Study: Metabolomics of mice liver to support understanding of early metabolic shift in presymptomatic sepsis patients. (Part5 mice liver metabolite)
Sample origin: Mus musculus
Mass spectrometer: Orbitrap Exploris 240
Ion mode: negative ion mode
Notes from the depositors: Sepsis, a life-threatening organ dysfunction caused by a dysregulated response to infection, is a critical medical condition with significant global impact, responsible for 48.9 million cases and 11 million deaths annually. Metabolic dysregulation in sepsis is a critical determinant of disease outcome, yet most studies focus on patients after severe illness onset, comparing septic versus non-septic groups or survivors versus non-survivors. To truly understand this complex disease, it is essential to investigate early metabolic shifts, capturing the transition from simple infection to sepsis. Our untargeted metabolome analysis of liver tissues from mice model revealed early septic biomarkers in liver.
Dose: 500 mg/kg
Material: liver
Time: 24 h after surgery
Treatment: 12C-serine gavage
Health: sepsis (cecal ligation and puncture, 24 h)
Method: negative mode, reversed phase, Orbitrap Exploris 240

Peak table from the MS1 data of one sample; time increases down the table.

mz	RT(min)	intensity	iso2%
433.948	4.19	2.8e5	4
350.070	4.19	2.3e5	29
445.188	4.19	2.0e5	-
358.104	4.19	1.8e5	-
266.978	4.19	1.1e5	-
103.920	4.19	9.9e4	-
681.971	4.19	9.3e4	-
559.181	4.19	8.5e4	-
188.941	4.19	7.4e4	-
222.988	4.19	7.0e4	-
377.089	4.19	6.7e4	-
87.925	4.19	6.7e4	-
387.943	4.19	6.3e4	-
89.941	4.19	6.3e4	-
464.063	4.19	6.0e4	-
608.121	4.19	6.0e4	-
852.300	4.19	5.8e4	-
373.076	4.19	5.7e4	-
363.107	4.19	5.3e4	-
299.007	4.19	5.1e4	-
523.032	4.19	4.7e4	-
370.161	4.19	4.5e4	-
317.021	4.19	4.5e4	-
229.025	4.19	4.5e4	-
319.036	4.19	4.2e4	-
248.023	4.19	4.1e4	-
106.944	4.19	3.9e4	-
321.015	4.20	2.4e5	-
220.991	4.20	2.0e5	-
284.026	4.20	1.9e5	6
143.935	4.20	1.7e5	-
273.015	4.20	1.2e5	-
392.945	4.20	9.5e4	-
306.081	4.20	7.9e4	-
255.960	4.20	7.5e4	-
404.109	4.20	7.2e4	-
377.151	4.20	6.1e4	-
219.983	4.20	5.9e4	-
344.005	4.20	4.8e4	-
257.957	4.20	4.6e4	-
92.920	4.20	4.5e4	-
314.114	4.20	4.3e4	-
232.028	4.20	4.3e4	-
293.008	4.20	3.8e4	-
596.882	4.21	1.6e5	-
349.868	4.21	1.1e5	-
421.948	4.21	9.5e4	-
219.081	4.21	9.0e4	-
158.908	4.21	9.0e4	-
317.998	4.21	6.3e4	-
403.087	4.21	6.0e4	-
333.976	4.21	5.8e4	-
288.996	4.21	4.6e4	-
157.931	4.21	4.3e4	-
207.919	4.21	3.9e4	-
164.836	4.22	9.0e4	-
307.969	4.22	5.0e4	-
538.876	4.22	3.8e4	-
160.842	4.23	2.6e5	-
162.839	4.23	2.4e5	-
180.900	4.23	1.9e5	-
126.881	4.23	1.9e5	-
170.871	4.23	1.5e5	-
128.878	4.23	1.3e5	-
172.868	4.23	9.8e4	-
138.907	4.23	7.5e4	-
160.893	4.23	6.5e4	-
182.897	4.23	6.1e4	-
185.845	4.23	5.9e4	-
159.894	4.23	5.7e4	-
197.890	4.23	5.4e4	-
189.858	4.23	5.3e4	-
344.866	4.23	5.0e4	-
149.887	4.23	4.5e4	-
235.076	4.23	4.2e4	-
343.945	4.23	3.8e4	-
336.859	4.24	2.0e5	-
162.893	4.24	9.4e4	-
187.861	4.24	8.2e4	-
326.830	4.24	8.1e4	-
248.887	4.24	6.3e4	-
238.858	4.24	5.7e4	-
156.895	4.24	5.0e4	-
352.013	4.25	6.4e4	-
362.042	4.25	5.8e4	-
341.984	4.25	4.8e4	-
161.894	4.27	3.9e4	-
239.903	4.28	1.5e5	-
130.051	4.28	1.2e5	-
380.886	4.28	8.5e4	-
302.943	4.28	4.7e4	-
274.973	4.29	1.7e5	-
264.945	4.29	1.3e5	-
303.913	4.29	1.1e5	-
279.954	4.29	1.1e5	-
234.956	4.29	1.0e5	-
248.904	4.29	9.3e4	-
275.919	4.29	6.9e4	-
310.950	4.29	5.9e4	-
325.959	4.29	5.9e4	-
88.040	4.29	4.4e4	-
315.931	4.29	3.9e4	-
257.914	4.30	9.1e4	-
378.098	4.30	7.9e4	-
252.916	4.30	5.4e4	-
226.901	4.30	4.8e4	-
286.189	4.31	1.3e5	-
117.019	4.31	8.5e4	-
231.871	4.32	7.2e4	-
219.863	4.35	1.2e5	-
238.875	4.35	1.1e5	-
293.885	4.35	9.0e4	-
453.787	4.35	5.3e4	-
265.890	4.35	5.2e4	-
211.918	4.35	4.8e4	-
242.887	4.35	4.1e4	38
165.844	4.35	3.9e4	-
219.845	4.36	1.9e5	-
163.847	4.36	1.2e5	-
161.850	4.36	1.0e5	-
209.834	4.36	9.8e4	-
187.874	4.36	7.6e4	-
197.808	4.36	6.2e4	-
228.846	4.36	5.5e4	-
195.811	4.36	5.2e4	-
283.856	4.36	4.3e4	-
253.965	4.36	4.0e4	-
221.842	4.37	1.3e5	-
255.822	4.37	7.5e4	-
257.819	4.37	6.6e4	-
656.715	4.37	5.6e4	-
265.851	4.37	4.8e4	-
482.790	4.37	4.7e4	-
137.036	4.38	6.5e4	-
270.979	4.38	5.5e4	-
218.067	4.39	2.3e5	-
262.087	4.39	4.8e4	-
244.130	4.39	4.0e4	-
362.042	4.41	1.1e5	-
352.013	4.41	8.5e4	-
341.984	4.41	7.8e4	-
187.109	4.41	7.8e4	-
317.044	4.41	5.5e4	-
343.981	4.41	5.1e4	-
360.966	4.41	4.8e4	-
350.937	4.41	4.1e4	-
325.997	4.42	2.4e5	9
315.968	4.42	1.3e5	-
267.099	4.42	1.3e5	-
305.939	4.42	1.1e5	-
483.928	4.42	9.9e4	-
461.065	4.42	9.1e4	-
370.994	4.42	7.9e4	-
307.936	4.42	7.3e4	-
314.960	4.42	6.9e4	-
425.922	4.42	6.8e4	-
572.081	4.42	5.0e4	-
334.005	4.42	4.0e4	-
317.965	4.42	4.0e4	-
336.168	4.43	8.5e4	-
98.907	4.43	4.0e4	-
136.910	4.44	2.0e5	-
164.836	4.44	1.2e5	-
149.887	4.44	5.5e4	-
207.919	4.44	4.2e4	-
163.929	4.44	4.0e4	-
134.865	4.45	3.0e5	-
126.881	4.45	2.2e5	-
180.900	4.45	1.9e5	-
170.871	4.45	1.7e5	-
205.065	4.45	1.5e5	-
157.872	4.45	1.4e5	-
128.878	4.45	1.3e5	-
183.848	4.45	1.2e5	-
172.868	4.45	1.2e5	-
187.861	4.45	1.2e5	-
136.863	4.45	1.0e5	-
326.830	4.45	1.0e5	-
256.955	4.45	8.4e4	-
182.897	4.45	8.2e4	-
189.858	4.45	7.9e4	-
238.858	4.45	7.8e4	-
248.887	4.45	7.3e4	-
231.099	4.45	6.5e4	-
153.900	4.45	6.2e4	-
197.890	4.45	6.2e4	-
193.877	4.45	6.0e4	-
240.855	4.45	5.5e4	-
168.836	4.45	5.3e4	-
210.885	4.45	4.9e4	-
258.916	4.45	4.8e4	-
213.088	4.45	4.0e4	-
212.882	4.45	3.9e4	-
328.828	4.45	3.9e4	-
219.081	4.46	2.7e5	-
155.874	4.46	2.1e5	-
229.874	4.46	2.0e5	-
221.842	4.46	1.2e5	-
238.875	4.46	8.0e4	-
231.871	4.46	6.7e4	-
257.819	4.46	6.6e4	-
170.833	4.46	6.6e4	-
148.879	4.46	6.4e4	-
197.808	4.46	5.7e4	-
364.003	4.46	5.0e4	-
228.846	4.46	4.8e4	-
343.946	4.46	4.6e4	-
265.851	4.46	4.3e4	-
172.830	4.46	4.1e4	-
207.837	4.48	2.9e5	-
205.840	4.48	2.9e5	-
197.902	4.48	2.7e5	-
308.162	4.48	2.3e5	-
219.845	4.48	1.9e5	-
163.847	4.48	1.2e5	-
219.863	4.48	1.2e5	-
161.850	4.48	1.1e5	-
199.899	4.48	1.0e5	-
209.834	4.48	9.9e4	-
187.873	4.48	8.4e4	-
223.902	4.48	7.1e4	-
248.904	4.48	6.8e4	-
303.913	4.48	6.7e4	-
211.918	4.48	6.2e4	-
133.907	4.48	6.0e4	-
283.856	4.48	6.0e4	-
252.916	4.48	5.4e4	-
195.811	4.48	5.1e4	-
213.873	4.48	5.1e4	-
123.878	4.48	5.1e4	-
275.918	4.48	5.0e4	-
265.890	4.48	4.9e4	-
189.870	4.48	4.7e4	-
91.912	4.48	4.5e4	-
242.888	4.48	4.1e4	-
267.146	4.48	4.1e4	-
143.884	4.48	3.9e4	-
220.909	4.48	3.9e4	-
103.040	4.51	2.5e5	-
633.127	4.51	2.3e5	-
664.057	4.51	2.0e5	-
232.931	4.51	1.5e5	-
343.995	4.51	1.3e5	-
764.989	4.51	1.2e5	-
188.941	4.51	1.2e5	-
111.009	4.51	1.1e5	-
649.093	4.51	1.1e5	-
185.947	4.51	8.3e4	-
229.937	4.51	8.0e4	-
260.125	4.51	7.2e4	-
687.047	4.51	6.8e4	-
157.931	4.51	6.6e4	-
143.952	4.51	6.2e4	-
175.942	4.51	6.1e4	-
669.060	4.51	5.7e4	-
766.990	4.51	5.7e4	-
211.109	4.51	5.0e4	-
711.071	4.51	4.6e4	-
186.934	4.51	4.3e4	-
369.099	4.53	2.7e5	-
227.905	4.53	1.9e5	-
229.902	4.53	1.1e5	-
239.931	4.53	9.6e4	-
219.009	4.53	7.2e4	-
203.973	4.53	5.5e4	-
193.944	4.53	4.6e4	-
209.834	4.54	5.1e4	-
227.894	4.56	2.9e5	-
521.284	4.56	1.3e5	-
414.283	4.56	5.2e4	-
296.956	4.57	2.5e5	-
248.925	4.57	2.0e5	-
315.204	4.57	1.8e5	-
197.902	4.57	1.6e5	-
250.922	4.57	1.6e5	-
286.928	4.57	1.3e5	-
313.959	4.57	1.3e5	-
276.899	4.57	1.3e5	-
108.020	4.57	1.0e5	-
257.914	4.57	8.4e4	-
278.896	4.57	7.8e4	-
303.930	4.57	6.6e4	-
337.960	4.57	6.1e4	-
250.951	4.57	4.8e4	-
396.881	4.57	4.8e4	-
288.925	4.57	4.5e4	-
271.931	4.57	4.4e4	-
127.870	4.58	2.6e5	-
395.205	4.58	1.8e5	-
205.840	4.58	1.4e5	-
207.837	4.58	1.3e5	-
308.125	4.59	1.6e5	-
295.094	4.59	1.4e5	-
281.114	4.60	1.7e5	-
390.933	4.60	1.3e5	39
229.039	4.60	5.5e4	-
407.052	4.61	3.0e5	-
162.982	4.61	2.2e5	-
371.921	4.61	1.9e5	-
383.990	4.61	1.8e5	-
111.020	4.61	1.8e5	-
136.863	4.61	1.7e5	-
407.898	4.61	1.6e5	-
302.045	4.61	1.6e5	-
488.917	4.61	1.5e5	-
365.932	4.61	1.4e5	-
385.989	4.61	1.1e5	-
331.036	4.61	1.0e5	-
332.958	4.61	1.0e5	-
110.025	4.61	1.0e5	-
152.035	4.61	7.7e4	-
410.974	4.61	7.6e4	-
311.050	4.61	7.4e4	-
375.960	4.61	7.0e4	-
244.060	4.61	6.6e4	-
445.943	4.61	6.0e4	-
400.962	4.61	6.0e4	-
344.987	4.61	5.9e4	-
437.967	4.61	5.7e4	-
487.908	4.61	5.7e4	-
490.918	4.61	5.7e4	-
153.030	4.61	5.6e4	-
428.907	4.61	4.7e4	-
427.938	4.61	4.7e4	-
442.912	4.61	4.6e4	-
500.918	4.61	4.5e4	-
126.905	4.61	4.0e4	-
110.976	4.61	4.0e4	-
219.081	4.62	1.9e5	-
347.109	4.62	1.2e5	-
231.099	4.62	7.6e4	-
400.021	4.62	4.5e4	-
478.888	4.62	4.3e4	-
227.905	4.65	7.7e4	-
276.102	4.65	6.3e4	-
229.902	4.65	5.9e4	-
440.038	4.66	7.6e4	-
344.031	4.66	3.8e4	-
403.068	4.68	1.3e5	-
393.040	4.68	1.2e5	-
358.071	4.68	9.5e4	-
493.242	4.68	7.8e4	-
580.274	4.70	2.4e5	-
157.872	4.72	2.1e5	-
159.869	4.72	5.4e4	-
258.182	4.73	1.3e5	-
163.847	4.73	1.3e5	-
197.808	4.73	8.9e4	-
304.152	4.73	6.4e4	-
201.088	4.73	4.4e4	-
161.046	4.74	2.2e5	-
249.934	4.74	1.0e5	-
259.962	4.74	5.7e4	-
285.909	4.74	5.0e4	-
292.167	4.75	2.6e5	-
356.000	4.75	2.5e5	-
126.881	4.75	2.5e5	-
136.910	4.75	2.4e5	-
170.871	4.75	2.4e5	-
366.029	4.75	1.9e5	-
376.057	4.75	1.9e5	-
128.878	4.75	1.7e5	-
187.109	4.75	1.6e5	-
357.997	4.75	1.4e5	-
331.060	4.75	9.5e4	-
153.900	4.75	8.3e4	-
249.091	4.75	8.0e4	-
368.026	4.75	6.7e4	-
92.920	4.75	6.3e4	-
333.060	4.75	5.8e4	-
238.858	4.76	1.1e5	-
193.877	4.76	8.1e4	-
240.855	4.76	7.2e4	-
168.836	4.76	7.0e4	-
257.819	4.77	9.2e4	-
255.822	4.77	8.5e4	-
265.851	4.77	5.8e4	-
301.131	4.80	1.1e5	-
461.909	4.81	2.9e5	57
436.969	4.81	2.5e5	-
426.940	4.81	1.7e5	-
471.938	4.81	1.4e5	-
481.967	4.81	1.2e5	-
536.894	4.81	1.0e5	-
497.886	4.81	1.0e5	-
499.883	4.81	8.7e4	-
504.957	4.81	6.3e4	-
435.961	4.81	5.5e4	-
210.885	4.81	4.9e4	-
286.188	4.83	1.9e5	-
231.871	4.84	8.5e4	-
195.811	4.84	6.5e4	-
133.907	4.84	6.4e4	-
283.856	4.84	5.3e4	-
141.913	4.84	4.9e4	-
230.843	4.84	4.7e4	-
199.805	4.84	4.2e4	-
384.098	4.86	1.8e5	-
511.793	4.86	1.1e5	-
465.787	4.86	9.1e4	-
